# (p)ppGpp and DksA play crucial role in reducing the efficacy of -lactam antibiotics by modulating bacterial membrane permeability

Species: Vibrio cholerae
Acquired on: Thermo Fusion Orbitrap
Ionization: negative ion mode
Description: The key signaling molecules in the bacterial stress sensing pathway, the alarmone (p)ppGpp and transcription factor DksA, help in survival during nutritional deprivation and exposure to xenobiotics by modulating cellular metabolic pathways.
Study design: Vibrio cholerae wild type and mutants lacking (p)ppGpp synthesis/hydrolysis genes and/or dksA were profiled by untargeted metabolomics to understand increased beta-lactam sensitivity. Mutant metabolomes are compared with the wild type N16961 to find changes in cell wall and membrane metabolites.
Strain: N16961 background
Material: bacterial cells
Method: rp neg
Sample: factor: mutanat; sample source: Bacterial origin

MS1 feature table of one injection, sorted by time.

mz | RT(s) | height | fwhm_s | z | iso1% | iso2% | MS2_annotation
206.9886 | 503 | 3.7e4 | 18 | - | - | - |
174.9560 | 504 | 3.2e5 | 339 | - | - | - |
245.0018 | 504 | 6.8e4 | 27 | - | - | - |
145.0869 | 504 | 4.3e4 | 7 | - | - | - |
209.0043 | 506 | 4.2e4 | 37 | - | - | - |
197.9632 | 506 | 3.9e4 | 208 | - | - | - |
191.9462 | 508 | 6.2e4 | 289 | - | - | - |
305.0231 | 508 | 3.8e4 | 73 | - | - | - |
242.9437 | 511 | 1.0e5 | 240 | - | - | - |
336.9931 | 511 | 3.7e4 | 62 | - | - | - |
119.9468 | 515 | 1.1e5 | 250 | - | - | - |
279.0074 | 515 | 7.3e4 | 20 | - | - | - |
337.0293 | 515 | 3.9e4 | 62 | - | - | - |
121.9439 | 515 | 3.7e4 | 149 | - | - | - |
308.9980 | 517 | 2.1e5 | 36 | 1 | 9 | - | C7H5F7NaO4-
323.0137 | 519 | 8.4e4 | 68 | 1 | 8 | 23 |
129.9756 | 520 | 2.8e5 | 256 | - | - | - |
294.9824 | 520 | 2.1e5 | 11 | 1 | 7 | - |
230.9862 | 520 | 7.2e4 | 16 | - | - | - |
310.9312 | 520 | 5.6e4 | 192 | - | - | - |
232.9855 | 520 | 4.3e4 | 11 | - | - | - |
223.0000 | 520 | 4.1e4 | 46 | - | - | - |
355.0199 | 522 | 9.8e4 | 55 | 1 | 10 | 7 |
262.9923 | 522 | 9.4e4 | 20 | - | - | - |
333.9383 | 522 | 6.5e4 | 142 | - | - | - |
351.0088 | 522 | 3.7e4 | 60 | - | - | - |
264.9918 | 524 | 4.6e5 | 11 | 1 | 5 | 3 |
368.9993 | 524 | 5.0e4 | 48 | - | - | - |
296.9979 | 526 | 1.7e5 | 9 | - | - | - |
341.0042 | 526 | 1.6e5 | 48 | 1 | 7 | - |
201.1132 | 527 | 1.3e5 | 7 | - | - | - | C10H17O4-
248.9967 | 527 | 5.9e4 | 14 | - | - | - |
238.9949 | 527 | 5.4e4 | 20 | - | - | - |
246.9812 | 529 | 1.3e5 | 14 | - | - | - |
310.9975 | 529 | 7.1e4 | 14 | - | - | - |
265.9508 | 529 | 5.6e4 | 177 | - | - | - |
401.0056 | 529 | 4.6e4 | 44 | - | - | - |
273.0169 | 529 | 4.4e4 | 105 | - | - | - |
358.9949 | 531 | 1.6e5 | 37 | 1 | 8 | - |
373.0105 | 531 | 1.4e5 | 46 | - | - | - |
387.0262 | 531 | 6.2e4 | 48 | - | - | - |
312.9730 | 531 | 4.3e4 | 9 | - | - | - |
452.9230 | 535 | 4.9e4 | 119 | - | - | - |
268.9858 | 535 | 3.8e4 | 27 | - | - | - |
326.9886 | 536 | 1.7e5 | 37 | 1 | 7 | - |
405.0167 | 536 | 9.6e4 | 44 | - | - | - |
281.0027 | 538 | 4.4e4 | 18 | - | - | - |
385.0104 | 538 | 4.3e4 | 59 | - | - | - |
419.0324 | 538 | 4.3e4 | 43 | - | - | - |
386.9899 | 538 | 4.3e4 | 48 | - | - | - |
329.0039 | 538 | 4.2e4 | 32 | - | - | - |
401.9257 | 538 | 4.2e4 | 124 | - | - | - |
391.0011 | 540 | 1.6e5 | 43 | 1 | 9 | - |
253.1083 | 540 | 6.5e4 | 7 | - | - | - |
320.9980 | 540 | 5.4e4 | 48 | - | - | - |
418.9962 | 540 | 4.8e4 | 43 | - | - | - |
451.0022 | 540 | 3.9e4 | 57 | - | - | - |
433.0118 | 540 | 3.7e4 | 48 | - | - | - |
102.9566 | 542 | 1.1e5 | 277 | - | - | - |
344.9792 | 542 | 8.5e4 | 14 | - | - | - |
245.0018 | 542 | 6.3e4 | 12 | - | - | - |
306.9984 | 542 | 5.9e4 | 34 | - | - | - |
378.9186 | 542 | 5.8e4 | 149 | - | - | - |
356.9992 | 542 | 4.1e4 | 36 | - | - | - |
284.9968 | 542 | 4.0e4 | 53 | - | - | - |
251.0926 | 543 | 1.8e5 | 7 | - | - | - | C13H15O5-
256.9856 | 543 | 1.5e5 | 9 | - | - | - |
259.0012 | 543 | 9.8e4 | 12 | - | - | - |
280.9827 | 543 | 6.3e4 | 12 | - | - | - |
361.0102 | 543 | 4.8e4 | 32 | - | - | - |
278.9873 | 543 | 4.2e4 | 21 | - | - | - |
343.0037 | 543 | 4.1e4 | 9 | - | - | - |
300.9919 | 543 | 3.9e4 | 46 | - | - | - |
104.9537 | 543 | 3.8e4 | 279 | - | - | - |
262.9923 | 545 | 7.4e4 | 7 | - | - | - |
251.0960 | 545 | 6.3e4 | 5 | - | - | - |
226.9661 | 545 | 5.5e4 | 172 | - | - | - |
272.9968 | 545 | 3.7e4 | 48 | - | - | - |
316.9480 | 547 | 1.4e5 | 126 | - | - | - |
423.0074 | 547 | 1.2e5 | 39 | 1 | 10 | - |
376.9854 | 547 | 1.2e5 | 28 | - | - | - |
455.0136 | 547 | 8.7e4 | 45 | - | - | - |
384.9355 | 547 | 8.1e4 | 100 | - | - | - |
305.0030 | 547 | 6.2e4 | 37 | - | - | - |
248.9606 | 549 | 2.0e5 | 158 | - | - | - |
282.9824 | 549 | 1.4e5 | 11 | - | - | - |
437.0230 | 549 | 6.3e4 | 41 | - | - | - |
328.9881 | 549 | 6.0e4 | 9 | - | - | - |
238.9318 | 549 | 5.6e4 | 114 | - | - | - |
306.9193 | 549 | 5.4e4 | 101 | - | - | - |
332.9980 | 549 | 4.1e4 | 57 | - | - | - |
440.9979 | 551 | 1.1e5 | 39 | 1 | 10 | - |
379.0007 | 551 | 5.8e4 | 36 | - | - | - |
338.9886 | 551 | 5.8e4 | 39 | - | - | - |
346.9945 | 551 | 5.1e4 | 21 | - | - | - |
374.9899 | 551 | 4.5e4 | 30 | - | - | - |
294.9823 | 551 | 4.3e4 | 11 | - | - | - |
420.9918 | 551 | 3.9e4 | 57 | - | - | - |
382.9948 | 551 | 3.8e4 | 55 | - | - | - |
314.9886 | 552 | 2.3e5 | 9 | - | - | - |
408.9917 | 552 | 1.0e5 | 41 | - | - | - |
469.0292 | 552 | 6.5e4 | 45 | - | - | - |
360.9943 | 552 | 6.1e4 | 9 | - | - | - |
483.0085 | 552 | 4.2e4 | 59 | - | - | - |
302.9874 | 552 | 4.0e4 | 50 | - | - | - |
193.0870 | 554 | 7.2e5 | 7 | - | - | - | C11H13O3-
274.9762 | 554 | 1.2e5 | 9 | - | - | - |
487.0198 | 554 | 9.2e4 | 43 | 1 | 12 | - |
473.0041 | 554 | 9.0e4 | 45 | - | - | - |
353.0042 | 554 | 4.7e4 | 57 | - | - | - |
350.9886 | 554 | 4.6e4 | 55 | - | - | - |
240.9906 | 554 | 4.3e4 | 46 | - | - | - |
318.9824 | 554 | 4.2e4 | 50 | - | - | - |
426.9824 | 554 | 4.0e4 | 41 | - | - | - |
253.1447 | 556 | 4.4e5 | 5 | - | - | - |
251.0926 | 556 | 2.2e5 | 7 | - | - | - |
207.1027 | 556 | 2.1e5 | 7 | - | - | - |
370.9949 | 556 | 5.1e4 | 59 | - | - | - |
403.0011 | 556 | 4.8e4 | 61 | - | - | - |
490.9948 | 558 | 6.4e4 | 46 | - | - | - |
519.0260 | 558 | 6.4e4 | 41 | - | - | - |
298.9934 | 558 | 4.5e4 | 14 | - | - | - |
325.0091 | 558 | 4.5e4 | 29 | - | - | - |
501.0355 | 558 | 4.3e4 | 41 | - | - | - |
500.9991 | 558 | 4.0e4 | 57 | - | - | - |
533.0050 | 558 | 3.8e4 | 59 | - | - | - |
451.0387 | 558 | 3.8e4 | 36 | - | - | - |
417.0168 | 558 | 3.7e4 | 55 | - | - | - |
505.0105 | 559 | 9.0e4 | 43 | 1 | 14 | - |
324.9890 | 559 | 5.1e4 | 30 | - | - | - |
467.0135 | 559 | 4.6e4 | 53 | - | - | - |
468.9929 | 559 | 3.8e4 | 53 | - | - | - |
449.0229 | 559 | 3.7e4 | 48 | - | - | - |
458.9886 | 561 | 6.0e4 | 39 | - | - | - |
342.9996 | 561 | 5.9e4 | 30 | - | - | - |
435.0073 | 561 | 4.9e4 | 52 | - | - | - |
394.9761 | 561 | 4.5e4 | 12 | - | - | - |
337.0092 | 561 | 4.1e4 | 37 | - | - | - |
415.0011 | 561 | 4.0e4 | 52 | - | - | - |
322.9936 | 563 | 7.6e4 | 45 | - | - | - |
354.9998 | 563 | 6.9e4 | 34 | - | - | - |
480.3097 | 563 | 4.9e4 | 21 | 1 | 30 | - |
396.9912 | 563 | 4.8e4 | 34 | - | - | - |
334.9935 | 563 | 4.7e4 | 46 | - | - | - |
375.0059 | 563 | 3.8e4 | 34 | - | - | - |
420.2506 | 567 | 1.3e7 | 7 | 1 | 24 | 3 |
374.2451 | 567 | 2.3e6 | 5 | 1 | 23 | - | C21H32N3O3-
437.2407 | 567 | 6.7e5 | 9 | - | - | - |
506.1966 | 568 | 7.2e4 | 7 | - | - | - |
523.0011 | 570 | 7.3e4 | 46 | - | - | - |
537.0168 | 570 | 7.2e4 | 45 | - | - | - |
555.0073 | 570 | 6.9e4 | 45 | - | - | - |
293.1760 | 572 | 1.9e6 | 7 | 1 | 18 | - |
361.1634 | 572 | 1.9e5 | 7 | - | - | - |
309.1708 | 572 | 8.4e4 | 5 | - | - | - |
583.0387 | 572 | 5.1e4 | 43 | - | - | - |
452.9980 | 572 | 4.8e4 | 52 | - | - | - |
502.9950 | 572 | 4.0e4 | 50 | - | - | - |
388.9856 | 572 | 3.7e4 | 52 | - | - | - |
485.0042 | 574 | 4.8e4 | 50 | - | - | - |
392.9968 | 574 | 4.8e4 | 29 | - | - | - |
551.0323 | 574 | 4.5e4 | 50 | - | - | - |
180.9731 | 576 | 1.4e5 | 272 | - | - | - |
360.9904 | 576 | 5.6e4 | 18 | - | - | - |
464.9979 | 576 | 3.7e4 | 50 | - | - | - |
447.1344 | 577 | 4.0e5 | 7 | - | - | - |
372.9905 | 577 | 7.1e4 | 25 | - | - | - |
340.9842 | 577 | 6.3e4 | 25 | - | - | - |
517.0104 | 577 | 4.1e4 | 50 | - | - | - |
416.9966 | 577 | 3.8e4 | 39 | - | - | - |
356.9793 | 577 | 3.7e4 | 41 | - | - | - |
285.1263 | 579 | 2.0e5 | 5 | - | - | - |
587.0136 | 579 | 6.3e4 | 43 | - | - | - |
569.0230 | 579 | 5.8e4 | 45 | - | - | - |
529.0108 | 579 | 3.9e4 | 34 | - | - | - |
535.0013 | 579 | 3.8e4 | 50 | - | - | - |
619.0199 | 581 | 6.4e4 | 37 | - | - | - |
601.0294 | 581 | 6.1e4 | 39 | - | - | - |
323.2594 | 581 | 6.0e4 | 11 | - | - | - |
605.0043 | 581 | 5.6e4 | 36 | - | - | - |
572.9980 | 581 | 5.2e4 | 36 | - | - | - |
651.0263 | 581 | 5.0e4 | 32 | - | - | - |
633.0357 | 581 | 4.6e4 | 34 | - | - | - |
549.0167 | 581 | 4.3e4 | 41 | - | - | - |
567.0073 | 581 | 4.3e4 | 37 | - | - | - |
470.9886 | 581 | 3.7e4 | 46 | - | - | - |
194.0823 | 583 | 1.2e6 | 7 | - | - | - | C10H12NO3-
637.0105 | 583 | 5.9e4 | 36 | - | - | - |
716.5240 | 583 | 5.3e4 | 11 | - | - | - |
540.9918 | 583 | 4.6e4 | 46 | - | - | - |
669.0169 | 583 | 4.6e4 | 36 | - | - | - |
437.0029 | 583 | 4.2e4 | 39 | - | - | - |
390.9812 | 586 | 4.5e4 | 25 | - | - | - |
353.2158 | 588 | 9.5e4 | 41 | 1 | 22 | - | C20H33O3S-
683.0324 | 588 | 3.8e4 | 30 | - | - | - |
584.9980 | 590 | 4.0e4 | 37 | - | - | - |
599.0136 | 592 | 4.4e4 | 41 | - | - | - |
655.0013 | 592 | 4.1e4 | 32 | - | - | - |
581.0229 | 592 | 3.7e4 | 48 | - | - | - |
422.3278 | 593 | 2.3e6 | 5 | 1 | 27 | - |
